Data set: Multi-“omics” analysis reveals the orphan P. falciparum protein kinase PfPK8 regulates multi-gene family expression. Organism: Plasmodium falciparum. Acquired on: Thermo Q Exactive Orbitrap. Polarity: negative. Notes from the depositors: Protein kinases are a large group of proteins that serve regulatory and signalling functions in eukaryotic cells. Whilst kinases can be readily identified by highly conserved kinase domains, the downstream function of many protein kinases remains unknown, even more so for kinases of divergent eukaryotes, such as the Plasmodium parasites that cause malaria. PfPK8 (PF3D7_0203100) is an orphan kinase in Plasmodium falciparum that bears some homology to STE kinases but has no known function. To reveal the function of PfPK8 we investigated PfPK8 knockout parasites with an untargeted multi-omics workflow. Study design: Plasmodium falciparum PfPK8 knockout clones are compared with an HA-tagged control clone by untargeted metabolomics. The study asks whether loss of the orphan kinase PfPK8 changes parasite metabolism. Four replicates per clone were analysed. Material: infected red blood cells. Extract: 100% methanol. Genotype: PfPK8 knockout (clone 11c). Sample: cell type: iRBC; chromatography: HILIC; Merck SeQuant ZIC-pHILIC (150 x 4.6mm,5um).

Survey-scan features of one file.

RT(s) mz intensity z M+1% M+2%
1574 568.833 6.3e5 - - -
1574 897.706 5.7e5 - - -
1575 347.886 1.7e7 1 5 -
1575 367.882 1.4e7 - - -
1575 824.725 6.4e6 1 13 -
1575 268.924 5.6e6 1 2 1
1575 546.824 3.8e6 1 7 6
1575 930.689 3.3e6 - - -
1575 665.778 2.1e6 1 11 -
1575 579.811 2.1e6 - - -
1575 685.775 1.8e6 - - -
1575 632.793 1.3e6 1 7 -
1575 908.706 1.1e6 - - -
1575 246.942 9.1e5 - - -
1575 791.740 8.9e5 - - -
1575 295.405 7.0e5 - - -
1575 802.741 6.6e5 - - -
1575 601.805 5.8e5 - - -
1575 877.706 5.6e5 - - -
1575 162.960 1.7e7 - - -
1575 771.743 9.8e5 - - -
1575 362.891 7.6e5 - - -
1575 228.907 6.6e5 - - -
1575 683.438 5.8e5 - - -
1575 228.941 5.7e5 - - -
1575 188.962 5.6e5 - - -
1575 468.855 5.2e5 - - -
1576 1014.671 9.0e5 - - -
1576 188.921 8.7e5 - - -
1576 190.944 7.0e5 - - -
1576 844.725 6.1e5 - - -
1578 188.958 9.0e5 - - -
1578 368.884 7.6e5 - - -
1578 122.979 5.1e5 - - -
1578 100.985 2.8e7 - - -
1578 294.939 5.1e5 - - -
1579 122.959 7.2e5 - - -
1600 204.913 5.5e5 1 3 7
1613 220.887 7.6e5 - - -
1616 160.949 1.4e7 - - -
